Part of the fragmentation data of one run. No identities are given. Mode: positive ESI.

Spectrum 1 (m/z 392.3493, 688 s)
95.097, int 11
120.092, int 17
141.097, int 10
149.035, int 14
177.093, int 12
193.109, int 12
199.078, int 11
223.130, int 12
231.129, int 11
236.185, int 163
237.179, int 11
241.116, int 11
250.200, int 220
250.255, int 13
255.036, int 14
263.097, int 12
264.218, int 39
272.203, int 13
278.092, int 12
281.128, int 10
293.263, int 10
306.248, int 10
346.382, int 11
349.134, int 11
375.260, int 11
378.322, int 10
390.332, int 62
392.349, int 1000

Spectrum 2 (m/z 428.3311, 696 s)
123.128, int 45
161.144, int 47
171.028, int 57
179.156, int 65
185.178, int 41
187.101, int 55
200.079, int 43
200.142, int 40
213.079, int 42
215.062, int 42
219.090, int 45
232.975, int 53
236.185, int 48
250.202, int 52
270.192, int 51
271.227, int 64
276.195, int 50
293.271, int 42
294.236, int 43
382.324, int 90
385.319, int 45
391.335, int 45
392.350, int 1000
393.350, int 164
393.397, int 45
412.193, int 53
428.333, int 64

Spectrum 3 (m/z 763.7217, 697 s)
392.350, int 267
393.354, int 74
394.366, int 1000
395.369, int 240

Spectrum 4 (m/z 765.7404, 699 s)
392.350, int 114
394.366, int 1000
395.371, int 313
396.373, int 43

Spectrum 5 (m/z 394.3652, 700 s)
123.088, int 14
123.127, int 14
150.889, int 16
152.885, int 14
176.082, int 18
179.029, int 16
179.082, int 17
194.083, int 16
205.107, int 21
209.097, int 19
249.145, int 17
249.170, int 14
251.183, int 13
257.237, int 14
277.148, int 14
291.200, int 36
291.225, int 18
292.185, int 20
297.282, int 15
309.220, int 16
327.256, int 13
334.294, int 13
336.269, int 34
336.320, int 15
347.131, int 13
391.312, int 16
392.350, int 146
394.366, int 1000

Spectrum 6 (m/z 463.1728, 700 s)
125.084, int 114
132.117, int 67
167.071, int 60
209.147, int 498
210.152, int 116
211.043, int 161
213.039, int 61
223.085, int 240
224.085, int 156
225.065, int 608
226.068, int 178
226.179, int 577
227.045, int 366
227.179, int 88
228.044, int 62
281.069, int 160
283.055, int 101
283.089, int 55
285.037, int 94
287.226, int 57
299.089, int 1000
300.089, int 216
301.087, int 146
325.303, int 188
355.100, int 54
417.168, int 58
418.217, int 100
461.408, int 199

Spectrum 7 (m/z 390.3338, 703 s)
120.092, int 6
133.111, int 7
134.035, int 6
141.079, int 6
150.093, int 5
152.074, int 6
157.070, int 6
164.122, int 6
172.971, int 8
209.054, int 7
209.111, int 5
221.201, int 6
225.061, int 5
250.195, int 16
251.200, int 10
259.057, int 7
278.197, int 7
285.229, int 7
299.082, int 6
311.301, int 6
319.240, int 7
355.327, int 5
362.336, int 5
371.125, int 6
388.308, int 6
388.439, int 6
390.334, int 1000

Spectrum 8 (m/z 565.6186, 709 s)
281.320, int 121
282.305, int 805
283.309, int 162
284.319, int 90
299.334, int 102
300.340, int 55
308.322, int 45
309.355, int 132
310.340, int 1000
311.342, int 274
312.341, int 43
327.366, int 218
328.363, int 50
549.289, int 52
563.453, int 41
565.611, int 57

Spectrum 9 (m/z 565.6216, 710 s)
241.116, int 43
281.320, int 148
282.303, int 1000
283.309, int 304
284.316, int 86
299.331, int 203
309.357, int 179
310.338, int 922
311.343, int 252
327.365, int 160
328.373, int 67
565.622, int 79

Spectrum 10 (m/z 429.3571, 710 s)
95.094, int 45
134.116, int 38
171.028, int 71
175.089, int 52
179.042, int 45
179.167, int 42
182.144, int 132
184.109, int 55
185.134, int 37
209.790, int 42
215.104, int 48
216.125, int 45
253.156, int 50
254.162, int 45
269.017, int 44
273.204, int 39
279.197, int 37
302.163, int 45
319.338, int 40
326.211, int 44
367.321, int 46
382.209, int 44
385.203, int 45
387.230, int 39
392.346, int 51
393.332, int 56
427.333, int 89
429.360, int 1000

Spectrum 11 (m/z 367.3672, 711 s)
95.061, int 89
95.096, int 149
105.075, int 73
107.092, int 114
112.144, int 63
131.097, int 104
133.109, int 101
138.145, int 79
142.169, int 232
143.167, int 69
156.188, int 154
175.087, int 63
180.196, int 121
205.084, int 63
210.206, int 879
211.210, int 72
212.186, int 63
215.195, int 83
224.146, int 66
224.222, int 1000
225.212, int 159
227.229, int 360
241.249, int 814
242.141, int 84
242.256, int 126
264.289, int 63
349.356, int 120
367.369, int 160

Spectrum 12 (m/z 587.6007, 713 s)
138.072, int 34
156.131, int 43
156.969, int 46
165.105, int 32
173.089, int 49
193.107, int 36
209.103, int 44
225.146, int 42
261.156, int 37
261.175, int 39
273.105, int 33
287.193, int 32
288.084, int 33
305.274, int 117
306.275, int 45
317.312, int 33
323.124, int 33
396.192, int 33
399.277, int 33
401.369, int 33
412.423, int 40
438.198, int 37
441.182, int 32
454.900, int 40
471.326, int 36
558.069, int 109
584.327, int 53
587.603, int 1000

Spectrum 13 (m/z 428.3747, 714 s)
113.044, int 345
124.967, int 456
125.094, int 402
135.067, int 406
145.118, int 314
156.160, int 326
158.988, int 326
172.108, int 337
175.132, int 406
180.916, int 318
181.144, int 360
197.143, int 375
207.235, int 303
233.176, int 307
234.067, int 445
248.273, int 375
255.053, int 349
255.283, int 307
260.078, int 333
295.181, int 330
298.196, int 540
319.325, int 1000
320.333, int 318
345.018, int 345
357.106, int 341
368.416, int 337
371.296, int 330
391.328, int 345

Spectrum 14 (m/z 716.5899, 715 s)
95.093, int 75
109.112, int 44
121.113, int 43
123.128, int 73
265.275, int 83
268.153, int 45
280.285, int 89
308.335, int 49
311.288, int 43
339.322, int 56
572.522, int 62
575.554, int 1000
576.560, int 414
577.572, int 115

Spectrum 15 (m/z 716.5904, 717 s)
95.096, int 42
109.106, int 41
120.981, int 53
123.129, int 43
135.129, int 40
137.149, int 60
151.165, int 45
164.026, int 74
219.228, int 67
237.243, int 102
265.277, int 84
280.287, int 49
308.325, int 41
311.295, int 86
563.565, int 41
575.556, int 1000
576.557, int 440
577.569, int 160
577.646, int 41

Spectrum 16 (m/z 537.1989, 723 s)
111.087, int 60
167.071, int 81
207.117, int 86
223.082, int 257
225.059, int 99
239.107, int 60
267.030, int 70
269.020, int 89
281.189, int 63
281.250, int 58
281.320, int 113
282.307, int 1000
283.057, int 220
283.308, int 254
285.036, int 353
287.068, int 85
299.085, int 394
299.332, int 229
300.330, int 86
302.366, int 60
304.061, int 56
313.246, int 63
355.100, int 407
356.107, int 142
373.117, int 86
380.220, int 66
461.325, int 135
535.327, int 75

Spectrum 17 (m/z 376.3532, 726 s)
374.338, int 708
376.354, int 1000

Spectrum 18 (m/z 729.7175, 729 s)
374.338, int 535
375.342, int 158
376.353, int 1000
377.357, int 248

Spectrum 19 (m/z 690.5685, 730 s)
137.143, int 53
161.154, int 52
237.252, int 97
239.261, int 47
281.297, int 43
311.293, int 86
319.326, int 311
336.360, int 173
337.132, int 87
337.203, int 61
337.358, int 139
374.331, int 140
375.340, int 73
376.353, int 281
377.358, int 93
549.538, int 1000
550.539, int 307
551.552, int 113

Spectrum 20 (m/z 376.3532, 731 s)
374.336, int 576
376.353, int 1000

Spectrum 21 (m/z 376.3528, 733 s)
374.337, int 1000
376.353, int 705

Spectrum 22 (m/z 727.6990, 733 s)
374.337, int 1000
375.341, int 249
376.352, int 232

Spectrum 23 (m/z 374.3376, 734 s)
373.256, int 6
374.338, int 1000

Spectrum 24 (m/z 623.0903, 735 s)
287.975, int 47
309.987, int 41
329.990, int 52
331.983, int 84
333.980, int 41
351.994, int 100
374.340, int 63
394.009, int 182
414.016, int 64
416.016, int 101
456.033, int 131
458.019, int 37
476.040, int 181
478.033, int 262
496.042, int 41
540.057, int 898
541.063, int 99
558.068, int 272
623.092, int 1000

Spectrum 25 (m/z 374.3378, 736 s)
374.338, int 1000
374.418, int 6

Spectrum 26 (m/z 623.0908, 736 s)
245.960, int 48
289.966, int 53
290.952, int 35
291.967, int 49
331.987, int 135
351.993, int 84
353.989, int 48
394.007, int 196
396.004, int 39
414.012, int 142
416.008, int 166
456.030, int 117
476.036, int 124
478.036, int 285
479.035, int 52
540.058, int 880
541.058, int 105
558.067, int 332
623.090, int 1000

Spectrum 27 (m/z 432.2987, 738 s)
103.128, int 59
115.104, int 55
118.096, int 64
118.924, int 79
123.087, int 72
147.130, int 71
161.110, int 62
182.148, int 172
221.184, int 140
222.166, int 75
232.072, int 56
239.089, int 65
242.113, int 63
249.190, int 108
309.134, int 65
321.156, int 63
374.339, int 1000
375.214, int 74
375.350, int 132
376.353, int 175
377.150, int 58
378.109, int 65
386.205, int 57
387.235, int 104
388.211, int 63
389.234, int 70
390.223, int 57
390.263, int 70

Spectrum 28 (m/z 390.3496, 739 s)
95.093, int 627
97.112, int 185
98.110, int 139
107.099, int 156
109.109, int 233
110.115, int 199
111.092, int 137
114.100, int 135
121.111, int 287
123.126, int 461
133.113, int 166
135.132, int 142
147.130, int 324
149.038, int 137
149.146, int 189
163.165, int 156
165.141, int 137
170.168, int 159
175.161, int 137
189.180, int 220
221.248, int 249
249.238, int 169
254.267, int 161
291.331, int 184
301.315, int 479
319.327, int 1000
320.330, int 214
336.359, int 256

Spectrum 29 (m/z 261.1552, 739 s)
95.101, int 107
100.047, int 69
107.096, int 87
147.089, int 74
161.114, int 94
164.122, int 97
175.129, int 79
183.109, int 58
184.117, int 131
186.091, int 60
198.130, int 50
205.184, int 50
215.100, int 55
216.138, int 61
217.166, int 52
221.169, int 93
252.145, int 98
261.154, int 1000

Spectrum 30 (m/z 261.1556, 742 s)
109.069, int 68
144.156, int 69
147.063, int 54
157.085, int 103
158.078, int 82
158.094, int 81
163.139, int 59
164.092, int 64
164.128, int 61
165.101, int 72
178.096, int 60
191.103, int 60
217.155, int 66
219.071, int 58
224.098, int 55
233.156, int 56
261.156, int 1000

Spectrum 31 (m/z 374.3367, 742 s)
97.072, int 54
109.107, int 58
133.116, int 51
135.127, int 44
141.139, int 43
144.083, int 76
146.077, int 62
147.131, int 43
149.075, int 90
149.116, int 59
151.086, int 66
169.071, int 66
173.091, int 80
203.159, int 59
217.207, int 49
220.055, int 56
235.233, int 61
253.243, int 66
266.276, int 59
269.261, int 44
319.337, int 86
336.360, int 98
337.353, int 48
347.245, int 44
374.339, int 1000

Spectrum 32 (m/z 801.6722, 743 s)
376.354, int 1000
377.357, int 174
412.333, int 353
413.337, int 90
414.329, int 71

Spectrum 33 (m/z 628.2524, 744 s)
133.100, int 157
167.068, int 179
207.052, int 73
223.084, int 419
224.085, int 209
225.067, int 400
227.054, int 70
267.025, int 90
268.999, int 62
281.081, int 160
285.039, int 377
297.108, int 109
299.092, int 544
300.091, int 205
301.091, int 92
303.050, int 113
341.047, int 70
355.103, int 1000
356.106, int 431
357.102, int 216
359.059, int 252
360.057, int 77
361.059, int 73
371.141, int 239
372.135, int 114
373.112, int 172
415.297, int 67
431.133, int 69

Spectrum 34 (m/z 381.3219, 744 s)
95.090, int 59
103.131, int 96
112.085, int 118
126.101, int 70
146.108, int 61
157.149, int 75
175.133, int 62
178.058, int 62
178.097, int 111
180.120, int 91
182.141, int 75
197.103, int 61
199.072, int 62
209.090, int 80
222.138, int 70
226.189, int 64
232.097, int 64
234.131, int 108
236.146, int 93
291.197, int 607
292.200, int 160
293.206, int 178
336.258, int 584
336.358, int 96
337.356, int 74
353.298, int 59
364.352, int 108
381.320, int 1000

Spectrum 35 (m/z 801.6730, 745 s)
376.354, int 1000
377.359, int 202
412.336, int 253
413.333, int 116
414.331, int 82

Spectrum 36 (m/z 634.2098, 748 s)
223.084, int 159
224.083, int 189
225.075, int 216
226.089, int 88
227.056, int 139
283.081, int 99
285.037, int 134
286.038, int 83
287.033, int 179
288.037, int 96
289.030, int 97
299.091, int 174
300.092, int 197
301.089, int 350
302.086, int 181
305.039, int 90
355.103, int 135
356.106, int 226
357.102, int 229
358.096, int 268
359.105, int 94
360.059, int 128
361.065, int 79
374.139, int 139
375.118, int 125
376.346, int 137
432.116, int 104
634.211, int 1000

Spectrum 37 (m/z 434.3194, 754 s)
99.033, int 45
115.093, int 51
137.083, int 59
182.141, int 61
189.773, int 50
192.162, int 41
221.190, int 61
222.174, int 45
228.159, int 44
229.127, int 62
231.181, int 51
237.107, int 56
249.185, int 50
289.295, int 44
291.213, int 43
375.384, int 41
376.362, int 1000
377.374, int 207
378.366, int 62
383.138, int 45
399.340, int 54
431.397, int 44
432.307, int 141
432.394, int 51

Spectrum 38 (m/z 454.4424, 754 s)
101.081, int 1000
123.038, int 195
132.993, int 206
133.026, int 195
136.942, int 219
145.079, int 208
163.069, int 184
165.083, int 281
173.060, int 281
179.127, int 275
193.105, int 187
213.088, int 190
235.080, int 254
236.144, int 257
237.139, int 222
251.154, int 184
294.167, int 214
295.193, int 214
297.147, int 241
319.111, int 241
322.177, int 195
348.267, int 214
354.382, int 198
357.037, int 195
390.163, int 193
399.241, int 179
412.219, int 211
437.106, int 283

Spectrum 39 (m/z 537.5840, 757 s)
281.333, int 143
282.315, int 1000
283.319, int 262
284.321, int 51
299.341, int 165
461.332, int 47

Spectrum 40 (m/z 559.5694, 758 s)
129.114, int 523
137.072, int 477
164.101, int 1000
169.155, int 628
171.123, int 576
177.124, int 483
187.093, int 500
193.112, int 965
209.109, int 605
229.173, int 587
237.162, int 529
242.082, int 564
245.132, int 645
254.998, int 564
295.147, int 541
311.331, int 483
333.168, int 587
341.204, int 477
370.121, int 494
376.351, int 924
376.384, int 826
481.097, int 541
501.449, int 500
508.337, int 535
512.596, int 581
513.281, int 570
516.159, int 517
557.592, int 517

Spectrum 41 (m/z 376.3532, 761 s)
115.101, int 246
124.124, int 193
137.110, int 241
141.112, int 180
149.076, int 516
165.113, int 204
180.089, int 209
181.105, int 280
195.078, int 235
219.094, int 198
221.135, int 188
221.185, int 230
231.111, int 209
255.261, int 214
279.107, int 270
316.205, int 180
319.130, int 185
328.177, int 177
329.154, int 214
374.353, int 1000

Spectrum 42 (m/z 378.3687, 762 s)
102.101, int 51
109.120, int 74
112.090, int 123
115.102, int 83
121.076, int 75
123.053, int 48
126.101, int 47
135.129, int 48
157.153, int 62
166.145, int 49
180.120, int 58
201.110, int 47
225.172, int 49
233.152, int 55
234.140, int 140
236.156, int 82
250.185, int 58
261.252, int 56
263.189, int 58
273.088, int 51
291.204, int 305
305.172, int 51
322.245, int 51
333.192, int 50
335.312, int 66
336.272, int 114
340.395, int 98
376.363, int 1000

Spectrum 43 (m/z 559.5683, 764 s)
109.079, int 483
112.089, int 503
115.094, int 946
120.095, int 695
165.046, int 457
173.105, int 483
187.131, int 470
189.112, int 669
195.124, int 1000
196.125, int 609
204.126, int 583
227.150, int 636
230.012, int 748
241.149, int 569
266.088, int 722
267.133, int 483
276.990, int 642
282.308, int 662
307.228, int 483
356.118, int 722
371.286, int 689
399.345, int 662
415.242, int 490
476.410, int 470
480.319, int 609
499.322, int 496
557.538, int 589
557.664, int 464

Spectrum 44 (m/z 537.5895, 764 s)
281.334, int 167
282.315, int 1000
283.322, int 247
284.323, int 54
299.339, int 176
300.348, int 68

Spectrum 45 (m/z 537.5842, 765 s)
281.330, int 176
282.313, int 1000
283.316, int 199
284.325, int 67
299.343, int 100
300.352, int 49

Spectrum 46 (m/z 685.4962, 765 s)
123.135, int 475
133.098, int 465
136.091, int 435
177.115, int 455
191.017, int 400
211.122, int 405
230.171, int 405
233.211, int 505
251.161, int 405
275.111, int 415
283.167, int 535
307.196, int 425
338.375, int 450
361.069, int 410
366.259, int 425
379.384, int 635
469.256, int 405
487.319, int 400
527.134, int 485
552.408, int 595
553.408, int 650
567.518, int 460
589.510, int 410
665.540, int 1000
682.342, int 500
682.370, int 475
682.542, int 415
683.390, int 680

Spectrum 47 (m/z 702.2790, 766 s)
147.085, int 129
223.093, int 363
225.079, int 285
227.043, int 119
267.040, int 97
281.089, int 166
285.044, int 255
286.047, int 96
299.100, int 571
300.101, int 262
323.185, int 92
340.397, int 99
341.050, int 185
342.051, int 129
343.051, int 94
355.115, int 1000
356.115, int 315
359.076, int 432
360.078, int 227
361.076, int 128
371.146, int 345
372.147, int 203
373.135, int 170
374.137, int 116
429.141, int 118
430.145, int 139
445.176, int 171
563.538, int 110

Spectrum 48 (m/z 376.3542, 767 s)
95.099, int 770
132.098, int 706
161.153, int 572
200.074, int 651
203.120, int 896
232.146, int 786
250.183, int 627
273.032, int 619
280.111, int 556
285.213, int 556
305.118, int 643
309.239, int 539
317.241, int 801
319.114, int 682
330.181, int 595
341.224, int 1000
349.213, int 635
349.269, int 920
357.182, int 611
360.365, int 556
373.281, int 619
374.360, int 746

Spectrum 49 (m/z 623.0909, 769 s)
111.098, int 51
126.014, int 45
205.000, int 62
237.137, int 62
267.969, int 63
289.975, int 107
311.044, int 49
311.995, int 59
333.987, int 45
352.008, int 90
374.017, int 45
376.371, int 143
394.021, int 361
396.053, int 45
414.024, int 106
415.032, int 47
416.025, int 162
434.054, int 50
456.046, int 295
458.050, int 47
476.054, int 245
477.063, int 53
478.047, int 420
540.071, int 1000
541.078, int 159
558.086, int 316
559.102, int 75

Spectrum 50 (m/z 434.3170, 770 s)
125.078, int 41
182.149, int 81
376.366, int 1000
377.374, int 374
388.233, int 71

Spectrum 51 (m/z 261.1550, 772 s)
110.113, int 669
139.130, int 493
151.141, int 775
164.119, int 493
166.129, int 557
169.110, int 1000
175.109, int 789
193.166, int 599
198.116, int 521
221.062, int 824
259.170, int 965

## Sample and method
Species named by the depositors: Colostethus panamansis
MS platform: maXis
Sample: medium: R2A broth; extract: ethyl acetate; setting: ventral skin
Title: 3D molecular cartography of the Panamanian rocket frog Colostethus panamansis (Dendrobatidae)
